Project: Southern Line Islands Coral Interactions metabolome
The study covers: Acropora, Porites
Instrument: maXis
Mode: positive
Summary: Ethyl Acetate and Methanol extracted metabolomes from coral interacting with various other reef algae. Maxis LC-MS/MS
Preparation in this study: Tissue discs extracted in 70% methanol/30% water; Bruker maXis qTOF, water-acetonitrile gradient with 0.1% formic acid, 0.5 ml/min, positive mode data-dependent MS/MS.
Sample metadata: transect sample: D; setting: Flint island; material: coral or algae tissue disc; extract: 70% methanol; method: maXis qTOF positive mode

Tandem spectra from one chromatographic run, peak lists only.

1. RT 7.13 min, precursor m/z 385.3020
134.1109[75]
137.0606[78]
151.1118[67]
163.1575[73]
167.1124[70]
194.1170[76]
198.9994[100]
207.0673[78]
220.9924[95]
257.9362[71]
270.3103[84]
271.3153[83]
271.9036[84]
276.1273[75]
289.0681[67]
296.8349[75]
318.2130[68]
341.1206[73]

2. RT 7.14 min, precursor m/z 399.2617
115.0854[89]
119.0893[80]
122.0654[66]
140.0693[67]
156.0945[67]
157.0957[59]
167.1039[74]
177.1295[67]
197.0081[67]
215.0679[72]
253.1004[100]
255.1786[61]
288.9091[77]
290.1655[77]
293.1737[66]
302.1391[61]
318.1384[61]
379.2969[61]

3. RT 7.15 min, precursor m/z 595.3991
104.1021[43]
179.1112[51]
190.0835[47]
193.0641[51]
208.0998[52]
246.1387[60]
262.2503[60]
270.3178[96]
271.3166[63]
278.1552[43]
298.7412[60]
301.1437[100]
302.1941[57]
321.2025[47]
328.1887[47]
371.1470[49]
435.7503[44]
538.2954[45]

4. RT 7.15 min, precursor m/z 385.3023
114.0883[94]
121.1002[82]
133.0666[76]
137.0565[78]
156.0659[76]
160.0280[88]
167.1117[80]
176.1067[92]
185.1357[88]
189.0504[72]
194.1164[76]
194.1497[74]
195.1216[100]
255.1692[86]
256.1303[76]
276.1159[96]
313.2021[84]
347.1612[84]

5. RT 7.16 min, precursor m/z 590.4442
115.0555[35]
124.0814[33]
133.0836[100]
165.0918[57]
247.2050[37]
249.1109[33]
291.2348[52]
293.1728[33]
301.1429[63]
312.1534[40]
321.2088[36]
335.2599[33]
340.1510[37]
361.1728[40]
362.1645[43]
372.6939[38]
403.2146[39]
440.9549[40]

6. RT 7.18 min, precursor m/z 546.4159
130.0462[26]
133.0865[42]
146.9375[26]
184.0745[48]
245.1835[24]
258.1147[24]
258.2842[26]
270.3192[44]
277.1397[37]
293.1698[100]
294.1520[29]
298.1800[23]
318.1556[25]
330.9194[23]
371.1538[25]
482.2598[24]
486.2867[29]
532.3967[35]

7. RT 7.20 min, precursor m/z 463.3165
137.0585[13]
144.1072[11]
171.0614[23]
185.1162[12]
197.0860[14]
199.0855[14]
205.1639[12]
293.1390[12]
294.3158[50]
295.3172[12]
312.3193[36]
337.1655[27]
357.1209[12]
378.2077[12]
400.3173[12]
460.3963[77]
461.2779[15]
461.4017[100]

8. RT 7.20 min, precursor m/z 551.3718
125.0095[26]
155.1011[26]
177.0895[25]
193.1604[31]
236.1480[100]
270.1599[25]
271.1291[29]
271.3159[28]
275.1255[44]
277.1762[48]
297.1876[27]
299.1637[26]
361.2173[34]
367.3293[25]
437.2194[32]
526.0582[30]
548.4171[32]
549.3585[25]

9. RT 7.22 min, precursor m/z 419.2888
107.0859[23]
109.1055[23]
121.0712[23]
123.0414[23]
125.0253[23]
134.0993[24]
155.0715[28]
171.0631[28]
285.7948[24]
293.1354[100]
297.0747[25]
309.0941[24]
321.0095[26]
333.1700[50]
334.1628[23]
350.1077[26]
395.1644[23]
417.3051[24]

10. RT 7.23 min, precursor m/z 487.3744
135.0806[42]
136.1166[50]
162.1396[51]
163.0303[47]
193.0805[67]
195.1380[51]
210.8476[40]
237.1571[40]
271.1295[49]
357.0913[45]
359.2534[41]
368.2000[41]
376.2483[41]
401.1624[46]
406.2710[45]
428.8638[46]
484.8470[43]
485.3444[100]

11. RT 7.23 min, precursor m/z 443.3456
75.0449[44]
121.0615[42]
123.0789[54]
125.0965[45]
146.9594[47]
162.1244[43]
165.0851[100]
169.0415[46]
210.1430[51]
236.1406[45]
259.1233[42]
283.0558[58]
326.2261[44]
335.1548[40]
346.1343[44]
352.1029[45]
361.0551[50]
399.2434[40]

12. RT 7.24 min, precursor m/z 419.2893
142.0714[36]
149.1341[33]
158.0350[34]
197.9282[31]
203.1451[35]
205.1100[29]
207.1216[44]
259.0912[28]
271.1033[29]
293.1367[100]
294.1422[36]
320.2219[32]
321.8945[29]
340.1543[28]
362.3345[32]
377.7903[31]
401.3260[30]
417.2487[42]

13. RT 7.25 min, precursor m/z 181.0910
107.0484[100]
108.0271[8]
109.1013[19]
128.9886[12]
133.9611[16]

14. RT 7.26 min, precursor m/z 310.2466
53.9033[28]
106.9582[21]
107.0483[100]
121.0954[27]
124.9897[22]
142.9934[25]
150.0640[52]
150.9577[22]
161.0921[21]
163.1117[25]
173.0606[27]
173.1286[25]
181.0822[25]
209.0452[22]
220.1794[31]
232.9310[24]
252.1733[22]
292.9963[25]

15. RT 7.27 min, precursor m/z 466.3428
109.1160[18]
136.0587[22]
139.1240[15]
165.1671[18]
173.0896[15]
179.0712[19]
238.1611[16]
294.3164[100]
295.3215[15]
312.3253[30]
313.3395[15]
334.8784[17]
350.2757[15]
355.2137[15]
401.1869[15]
448.3203[17]
463.3068[43]
464.3065[65]

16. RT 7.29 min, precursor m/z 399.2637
107.0879[54]
119.0853[51]
121.0668[42]
123.1164[41]
132.0993[40]
135.0760[40]
136.9864[43]
137.1006[51]
149.0975[52]
178.9432[42]
180.0970[49]
188.0361[45]
215.0297[48]
219.0202[57]
250.1482[50]
268.2987[45]
286.3085[100]
302.2080[43]

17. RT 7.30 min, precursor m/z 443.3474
105.0688[77]
121.0821[55]
125.0630[91]
131.0742[62]
134.9811[71]
161.0314[74]
181.1149[61]
191.1383[58]
193.0168[61]
212.1297[74]
236.1283[64]
238.9473[100]
267.1719[61]
293.6916[67]
295.8957[58]
298.1969[59]
332.1227[68]
399.2392[71]

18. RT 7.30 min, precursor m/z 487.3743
145.9982[40]
176.9933[40]
245.1494[31]
264.1259[26]
287.2096[30]
299.1089[33]
314.2380[47]
316.1532[28]
345.1831[24]
375.1641[35]
378.1964[25]
383.1580[43]
392.8622[29]
401.1663[40]
407.2686[26]
445.2653[100]
447.2951[32]
485.1010[28]

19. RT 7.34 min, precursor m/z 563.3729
123.0445[11]
211.0066[8]
235.0989[12]
253.1889[10]
277.0971[9]
286.3094[9]
290.2139[8]
293.1716[100]
293.2104[14]
294.1759[31]
295.1493[14]
295.1812[23]
302.2036[13]
309.2272[10]
311.2460[9]
313.2194[16]
330.1491[9]
480.3480[11]

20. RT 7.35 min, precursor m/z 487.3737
98.9822[66]
107.9692[69]
158.1050[100]
176.9961[78]
191.0807[71]
209.1057[66]
235.1328[65]
237.0928[59]
237.2215[76]
304.1870[65]
314.2241[72]
315.2657[75]
319.0264[59]
338.9807[69]
349.1700[65]
372.9818[62]
401.1666[76]
445.2589[62]

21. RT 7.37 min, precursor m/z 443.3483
109.1097[51]
120.0857[48]
123.0434[77]
165.0863[100]
179.1484[56]
181.1237[58]
182.1310[54]
218.9056[66]
219.0911[58]
225.1601[57]
251.1379[76]
280.1469[52]
281.1806[63]
323.1099[66]
331.2930[56]
335.0020[51]
342.1874[53]
355.1160[58]

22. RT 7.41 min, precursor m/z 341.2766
127.0697[55]
137.0935[57]
143.0861[58]
155.0981[63]
168.0337[58]
176.9889[66]
195.1406[53]
240.1948[70]
247.2152[100]
254.7174[58]
263.8735[57]
272.2151[64]
287.2162[60]
294.1794[56]
308.9155[69]
325.2811[61]
333.2952[81]
338.9620[65]

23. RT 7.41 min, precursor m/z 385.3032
122.0982[92]
134.0946[100]
141.0909[88]
149.0924[80]
152.1508[82]
163.9846[80]
167.1063[90]
168.0259[92]
171.1205[88]
176.1109[84]
207.0613[96]
221.0690[84]
242.2040[84]
251.1060[88]
332.1770[92]
337.2054[86]
349.2700[84]
355.2730[78]

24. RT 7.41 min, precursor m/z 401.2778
99.0534[15]
109.1033[21]
114.0955[21]
134.9926[16]
145.0929[16]
169.0880[17]
228.1441[16]
269.8918[20]
286.3029[16]
292.9245[18]
296.3100[16]
309.1989[24]
311.2922[29]
333.2843[16]
345.1165[15]
366.4134[21]
367.4111[20]
399.3106[100]

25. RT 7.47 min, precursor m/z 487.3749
101.0561[63]
115.0382[69]
125.0563[68]
143.1218[63]
169.0854[65]
183.0721[71]
193.0859[63]
207.0585[62]
216.9895[66]
229.1282[60]
302.1941[58]
309.2071[100]
345.2385[60]
393.3080[60]
399.3266[60]
404.2056[71]
415.1791[62]
485.3332[60]

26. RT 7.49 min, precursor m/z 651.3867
147.0318[14]
207.1360[12]
273.8597[11]
281.2238[12]
298.3420[14]
299.1691[11]
315.0855[13]
325.1772[100]
335.2168[17]
336.1540[11]
349.1775[77]
350.1786[20]
362.1868[12]
374.2965[18]
376.2479[12]
392.0463[12]
495.2980[11]
566.4856[12]

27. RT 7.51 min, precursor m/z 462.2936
123.0804[50]
179.1111[44]
202.0856[53]
203.1358[52]
208.1353[49]
226.1406[68]
248.1280[70]
261.1136[50]
263.1469[49]
266.1474[69]
290.1368[86]
313.1561[47]
343.1938[50]
350.1518[60]
350.1617[49]
375.2524[60]
400.2445[100]
460.3168[71]

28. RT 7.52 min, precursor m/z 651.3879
94.1014[27]
151.1461[27]
165.0877[29]
175.2248[29]
293.0577[31]
296.2007[29]
301.1400[31]
325.1794[70]
349.1749[100]
349.2889[29]
350.1823[56]
374.3026[47]
374.3322[30]
375.3111[48]
393.3274[34]
394.2563[28]
421.2482[31]
453.4844[28]

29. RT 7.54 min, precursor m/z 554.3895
104.1082[75]
115.0854[65]
175.1301[80]
186.1172[61]
233.1773[65]
237.1144[69]
253.1099[69]
279.1252[59]
288.9260[89]
290.2141[73]
311.1483[61]
332.2138[63]
339.1825[69]
369.2360[61]
375.3111[63]
491.3507[68]
551.3658[100]
552.3514[61]

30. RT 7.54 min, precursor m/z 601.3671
105.0669[5]
147.0730[6]
159.1153[7]
203.0743[5]
297.2466[7]
299.1127[5]
299.1612[21]
301.1400[10]
302.2102[12]
304.9166[6]
325.0735[7]
325.1781[100]
326.1880[10]
356.2759[6]
369.2169[6]
513.3121[6]
566.3344[6]
599.3950[7]

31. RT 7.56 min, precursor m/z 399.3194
109.1056[64]
145.1028[78]
167.9747[72]
177.1720[100]
184.0702[66]
189.0285[67]
193.0890[70]
198.1749[70]
217.0339[69]
230.0726[62]
254.7720[64]
256.2960[73]
258.9186[64]
270.2293[69]
286.3035[67]
304.1874[62]
355.1237[64]
397.2400[70]

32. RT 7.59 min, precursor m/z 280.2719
93.0810[46]
105.0695[57]
109.1014[42]
117.0775[50]
131.0812[38]
132.9931[41]
136.9214[38]
137.1171[42]
142.1261[42]
149.0248[100]
150.9994[38]
162.0485[41]
168.1010[40]
171.9654[50]
179.1485[45]
184.9704[51]
224.1309[38]
271.0805[40]

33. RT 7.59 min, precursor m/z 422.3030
109.1014[19]
125.0921[19]
128.0703[26]
134.0971[21]
147.1185[23]
165.1312[24]
207.0330[20]
209.1196[20]
223.1755[19]
232.1296[20]
249.0982[21]
250.1446[100]
267.1722[20]
292.1353[20]
315.0045[25]
357.3850[22]
386.3806[20]
420.3241[20]

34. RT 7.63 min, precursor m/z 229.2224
105.0708[32]
106.0729[30]
111.9722[26]
113.0066[32]
128.0656[29]
128.9252[29]
130.9990[100]
131.0400[34]
132.0536[29]
133.9864[27]
142.0168[26]
167.0368[26]
168.0596[32]
180.0365[31]
187.0060[34]
187.0931[29]
194.9017[29]
200.9976[26]

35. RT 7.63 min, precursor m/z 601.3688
109.1005[7]
121.1019[6]
132.0902[9]
165.0901[6]
237.1019[7]
242.0803[8]
275.2414[7]
295.1259[7]
299.1591[48]
300.1677[9]
319.1602[7]
325.1766[100]
326.1800[27]
329.1552[7]
349.2098[7]
398.9212[7]
401.8444[7]
438.3044[6]

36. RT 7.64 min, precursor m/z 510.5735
109.1013[35]
195.1157[31]
230.1407[56]
234.1445[30]
235.0591[32]
237.1877[31]
253.1382[43]
276.1568[67]
290.1720[32]
294.1715[54]
327.3450[34]
337.1972[32]
342.2632[100]
377.2024[33]
387.2570[34]
398.3399[37]
501.7993[37]
507.3318[36]

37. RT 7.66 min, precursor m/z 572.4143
186.1207[67]
215.1494[33]
221.1224[37]
239.0704[35]
241.0625[31]
257.1310[35]
267.1912[33]
268.1194[31]
272.0937[34]
305.1839[31]
325.1788[100]
327.1842[33]
341.1664[58]
361.2153[37]
371.2385[79]
379.2383[33]
380.7553[40]
569.2789[34]

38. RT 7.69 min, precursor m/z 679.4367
120.9603[17]
205.0868[17]
215.1432[17]
295.1460[21]
305.1278[18]
319.2390[18]
325.1774[100]
326.1882[24]
374.2995[36]
375.3159[24]
375.8655[22]
376.2399[19]
377.2221[29]
377.2632[44]
377.3031[20]
378.3198[22]
389.2525[20]
465.2610[17]

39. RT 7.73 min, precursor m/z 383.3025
97.1002[38]
107.0860[77]
121.1030[79]
123.0382[34]
125.0588[33]
134.0962[50]
149.1061[39]
166.1200[53]
176.1066[79]
194.1171[100]
195.1243[35]
209.0799[35]
212.1347[55]
219.1737[33]
224.1429[33]
314.1644[35]
324.8905[37]
341.1772[60]

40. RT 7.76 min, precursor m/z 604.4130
113.0618[11]
124.9698[11]
195.1133[9]
232.1059[9]
237.0962[11]
273.1919[11]
302.2088[39]
303.2125[10]
306.1658[10]
323.2003[10]
325.1770[100]
326.1786[25]
328.1815[10]
329.1485[11]
363.2449[9]
375.3229[11]
400.7048[10]
498.5108[10]

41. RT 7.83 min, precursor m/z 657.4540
197.0778[22]
217.1772[24]
267.1223[73]
273.1865[24]
323.1856[66]
324.1841[27]
325.1729[100]
325.7372[23]
326.1778[31]
354.1523[22]
359.2558[45]
374.3058[26]
384.2430[23]
403.2499[28]
415.1661[40]
433.1845[29]
463.3489[27]
622.2021[23]

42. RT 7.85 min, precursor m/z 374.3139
123.1120[41]
135.1152[100]
140.0667[46]
140.1162[43]
151.0725[50]
167.0135[46]
185.0757[52]
197.0955[53]
207.0985[48]
222.1416[51]
223.1245[42]
229.1011[40]
252.1857[61]
263.1627[58]
268.8661[43]
296.1866[53]
311.2008[46]
372.2820[57]

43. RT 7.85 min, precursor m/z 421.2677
129.0698[36]
134.1153[35]
147.1185[31]
151.1483[33]
153.0544[100]
180.0951[33]
189.0773[41]
189.1622[33]
191.0557[41]
207.1157[33]
249.1794[29]
279.7602[38]
311.1056[29]
313.1662[29]
317.1624[30]
322.1727[30]
333.1934[34]
419.2675[90]

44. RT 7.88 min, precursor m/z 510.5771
155.0714[57]
158.1024[57]
160.9657[70]
161.1349[92]
179.0709[100]
193.0836[53]
212.1326[56]
234.0835[53]
234.1173[60]
240.2010[63]
241.0253[53]
290.1380[55]
296.1422[63]
338.3357[62]
451.2531[58]
467.9787[56]
492.5816[56]
507.3291[67]

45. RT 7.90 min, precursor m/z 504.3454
123.0788[52]
135.1129[53]
159.1175[100]
164.9315[60]
179.0668[79]
181.1195[51]
197.0758[82]
221.0779[51]
233.1830[62]
249.1481[58]
345.1719[56]
402.2711[52]
444.2787[49]
447.2673[58]
447.3464[56]
454.3192[52]
501.3736[51]
502.3191[76]

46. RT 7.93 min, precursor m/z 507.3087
125.0195[60]
135.0111[75]
197.0815[97]
199.0805[60]
207.1013[62]
236.1267[58]
237.0404[62]
249.1763[69]
283.1660[60]
286.3036[58]
356.7150[58]
415.2803[71]
444.3080[100]
448.3049[90]
477.9556[60]
489.2124[77]
504.3319[78]
505.3330[73]

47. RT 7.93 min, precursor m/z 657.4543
129.0675[44]
171.1335[43]
183.1232[41]
207.0813[45]
245.0714[42]
261.1679[43]
267.1242[62]
268.1270[59]
323.1871[100]
324.1893[65]
349.1714[40]
375.3027[58]
422.2572[45]
433.1979[85]
527.2961[56]
594.1574[46]
599.3646[55]
655.4247[65]

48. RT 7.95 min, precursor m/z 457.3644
121.1060[71]
123.0808[90]
123.9391[79]
133.0271[74]
135.0502[86]
149.0389[78]
149.1361[71]
156.0790[83]
173.0470[90]
193.0855[88]
238.1537[78]
247.2162[84]
273.1019[72]
343.0889[91]
389.0912[100]
397.2564[76]
404.7812[74]
413.2542[74]

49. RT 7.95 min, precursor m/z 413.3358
111.0807[57]
112.9982[60]
125.0650[56]
153.0539[100]
153.0725[54]
169.1006[50]
179.0733[55]
217.2061[54]
238.0032[68]
253.0742[52]
274.2510[56]
280.1893[55]
311.1894[84]
313.2150[65]
327.2159[65]
335.1904[59]
376.1547[50]
405.2081[60]

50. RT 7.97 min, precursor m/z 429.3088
121.1058[56]
123.0785[44]
123.1160[42]
126.0416[49]
133.0843[64]
155.0957[56]
214.9093[48]
241.0029[60]
271.1415[44]
273.1706[47]
300.9074[54]
310.1821[49]
311.1839[74]
319.1957[47]
329.1854[49]
347.1260[45]
355.2194[100]
387.2438[52]

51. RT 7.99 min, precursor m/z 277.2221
91.0526[33]
95.0826[49]
108.9161[36]
113.9880[33]
115.0551[38]
131.0059[33]
133.9976[57]
145.0975[44]
151.0649[100]
167.0699[41]
172.9162[54]
173.0287[35]
177.0204[39]
223.0261[35]
224.1287[37]
231.0903[34]
242.0333[44]
251.9168[54]

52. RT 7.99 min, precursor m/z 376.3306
98.9799[37]
149.0244[49]
177.1131[43]
179.1026[31]
191.0114[44]
201.0085[49]
206.0627[34]
219.1847[31]
233.1158[35]
246.1159[55]
249.1131[37]
275.1616[44]
276.8877[32]
296.1828[32]
311.1880[100]
318.1978[35]
361.1866[40]
374.3658[44]

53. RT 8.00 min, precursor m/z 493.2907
139.0930[36]
161.1271[30]
167.0681[100]
183.0608[74]
185.0784[52]
208.0675[31]
213.0667[33]
252.1443[29]
263.1230[32]
377.1880[33]
377.2596[31]
393.2166[29]
433.2531[47]
435.2681[36]
442.2039[30]
491.3108[55]
491.3430[42]
491.4242[56]

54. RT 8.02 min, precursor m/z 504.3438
169.0285[68]
179.0976[72]
184.1266[83]
214.1142[69]
236.1242[100]
237.1662[68]
238.1756[72]
238.9103[80]
254.1407[70]
291.1254[82]
296.2004[73]
329.2489[68]
388.2420[89]
392.2062[80]
444.3088[72]
445.3093[94]
447.2663[86]
501.3754[82]

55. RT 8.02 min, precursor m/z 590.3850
179.1446[72]
235.1048[68]
284.1450[62]
315.2160[64]
348.1996[96]
376.3216[95]
418.2899[77]
429.2923[61]
446.3915[62]
449.2218[70]
470.3196[72]
476.3341[64]
482.2557[69]
486.8296[77]
528.3303[96]
562.4611[80]
587.3947[100]
588.3468[73]

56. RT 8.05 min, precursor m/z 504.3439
112.0861[31]
151.0777[30]
179.0685[42]
197.0795[41]
210.0798[36]
255.1380[38]
269.1540[33]
293.1364[34]
348.2078[36]
391.1909[38]
392.2103[44]
395.1741[91]
444.3089[62]
447.2677[100]
489.2532[34]
501.3760[33]
502.3154[32]
502.3655[81]

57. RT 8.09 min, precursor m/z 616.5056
108.0829[9]
117.0924[9]
134.0992[10]
165.0492[9]
211.1163[8]
246.0477[8]
293.1427[8]
318.1771[8]
320.1612[8]
331.1658[9]
335.1831[9]
335.2184[100]
336.2220[39]
337.2339[18]
349.1953[8]
353.1642[9]
397.2255[9]
479.1619[8]

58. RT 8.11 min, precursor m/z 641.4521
175.1322[34]
188.1042[55]
191.1876[36]
204.1530[38]
229.8064[49]
241.0158[38]
245.1616[47]
288.9253[37]
289.8259[50]
316.1917[46]
325.1803[56]
331.1727[36]
331.7162[46]
343.1922[38]
504.3655[50]
521.7438[35]
638.4204[100]
639.4626[43]

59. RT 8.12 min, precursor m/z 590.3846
193.0786[41]
241.1085[56]
262.1400[49]
276.1763[55]
277.1379[69]
277.1705[73]
278.1810[44]
322.1689[42]
325.2054[67]
325.2306[54]
333.2758[51]
335.2035[70]
419.2929[44]
530.3385[93]
587.4279[86]
587.4761[50]
588.3253[44]
588.3633[100]

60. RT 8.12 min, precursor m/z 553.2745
121.1042[46]
178.0867[48]
184.0684[50]
205.0869[59]
211.1479[46]
240.9108[53]
253.0586[54]
272.1098[54]
286.2959[47]
289.1317[51]
327.2473[51]
337.2051[56]
338.1122[51]
355.0702[78]
396.2062[48]
451.2273[48]
551.3198[56]
551.3661[100]

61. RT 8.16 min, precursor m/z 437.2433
119.0824[40]
133.9797[42]
135.1155[40]
154.9355[38]
155.1040[42]
179.1592[37]
196.0262[41]
199.1512[42]
217.7705[41]
221.1465[45]
275.0755[42]
280.3071[39]
325.2711[54]
372.2138[37]
428.2958[37]
435.2007[38]
435.2499[88]
437.2464[100]

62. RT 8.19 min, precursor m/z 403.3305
99.0138[50]
137.0680[50]
153.0532[48]
154.0570[53]
179.1083[50]
183.0992[53]
206.1488[49]
207.0700[50]
264.2618[49]
281.2181[50]
317.2371[49]
319.1936[97]
335.1570[49]
337.2079[100]
343.1856[70]
344.1967[74]
355.0407[59]
401.3280[76]

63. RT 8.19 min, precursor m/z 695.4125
158.9595[72]
218.9230[70]
237.1142[73]
254.1462[73]
267.0841[72]
317.2690[72]
320.1506[85]
325.1306[88]
331.1805[70]
335.2313[100]
361.1875[75]
395.1696[75]
418.1858[78]
421.2463[87]
430.2869[82]
448.2354[75]
492.1801[88]
627.3513[73]

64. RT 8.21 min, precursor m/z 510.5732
107.0931[56]
137.0981[43]
164.0788[49]
179.0690[74]
193.0515[40]
197.0802[69]
205.0923[43]
248.1250[43]
249.1394[40]
254.2814[53]
266.1479[42]
267.1392[40]
282.3150[78]
287.3072[55]
336.2740[42]
382.2178[40]
492.5437[100]
508.3322[53]

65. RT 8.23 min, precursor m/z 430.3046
125.1364[75]
141.0695[92]
158.9623[75]
173.0499[100]
176.0765[77]
198.1492[92]
237.1047[83]
259.2063[91]
288.0195[94]
320.2037[79]
329.2018[81]
335.2317[83]
371.1653[79]
373.2234[87]
375.2834[83]
387.1744[98]
413.3074[77]
427.2532[83]

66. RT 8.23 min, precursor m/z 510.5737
133.0617[67]
149.1314[63]
155.1804[70]
180.1057[62]
181.0513[100]
181.0826[59]
182.0770[68]
193.0470[95]
202.1136[62]
207.0678[81]
207.1758[59]
248.1217[95]
283.3167[67]
287.3106[67]
289.0472[67]
293.1561[63]
372.2397[67]
486.8908[62]

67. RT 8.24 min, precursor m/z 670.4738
109.1012[56]
192.1438[63]
206.1372[58]
226.9581[100]
244.1437[58]
253.8604[57]
264.1774[57]
273.1911[61]
289.0641[74]
335.2047[79]
371.2113[58]
409.0134[63]
421.2492[93]
635.3220[57]
639.2511[90]
639.2914[60]
649.2618[57]
670.4639[88]

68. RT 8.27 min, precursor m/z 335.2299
91.0527[53]
129.0697[56]
136.0746[52]
139.0039[57]
168.0297[94]
168.0568[51]
184.1156[49]
200.9861[50]
223.0233[50]
223.0917[78]
224.1255[100]
233.2315[51]
240.2039[53]
275.0760[81]
278.7124[55]
301.2569[50]
307.2419[55]
329.2270[54]

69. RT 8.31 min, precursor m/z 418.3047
124.1191[73]
153.0559[69]
171.0651[91]
191.1084[100]
195.0660[93]
195.1049[82]
207.1133[87]
238.1085[78]
249.0701[73]
250.1077[84]
257.0740[69]
302.1566[75]
306.1601[71]
307.0439[98]
331.1628[93]
374.2748[71]
416.1741[71]
418.2996[95]

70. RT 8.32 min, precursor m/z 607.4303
163.0711[70]
185.0949[67]
197.0472[74]
224.1100[71]
231.1363[77]
248.1472[93]
249.1829[71]
269.1505[66]
280.1535[71]
288.9225[71]
291.1426[73]
309.1830[74]
335.2300[67]
353.1757[66]
515.3530[100]
548.3713[81]
604.3881[73]
605.4055[67]

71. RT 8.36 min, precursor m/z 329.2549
107.0531[82]
109.1015[78]
111.0099[80]
128.0431[76]
129.9943[85]
131.0858[82]
137.1358[89]
151.0484[76]
160.9736[82]
171.0792[80]
181.1253[87]
187.1506[100]
203.1908[84]
218.1966[84]
264.1717[89]
277.8865[87]
317.2270[80]
327.3816[78]

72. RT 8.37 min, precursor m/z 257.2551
76.9885[39]
97.1005[43]
103.0758[54]
107.0798[48]
107.0942[100]
121.0779[57]
134.9374[39]
135.1062[45]
136.0819[38]
137.1334[40]
139.1146[39]
164.0180[38]
171.1052[41]
185.9978[43]
200.1072[40]
238.1576[43]
240.1273[50]
254.9530[41]

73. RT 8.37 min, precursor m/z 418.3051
104.0656[33]
120.0901[24]
146.9957[29]
163.1068[30]
203.1056[29]
215.1905[32]
218.1024[24]
221.0813[28]
279.2123[26]
295.2026[62]
304.1511[38]
306.1639[100]
308.1050[25]
331.2299[25]
355.2587[26]
355.6564[26]
373.2973[29]
416.3364[25]

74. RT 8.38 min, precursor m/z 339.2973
106.0771[20]
133.0689[20]
135.0461[22]
146.0874[20]
183.0482[26]
183.0913[19]
193.1360[28]
232.2023[20]
233.1977[20]
269.1497[21]
271.1133[20]
295.1933[38]
296.1968[58]
299.1644[20]
313.2056[94]
314.2096[21]
331.2133[100]
333.2187[21]
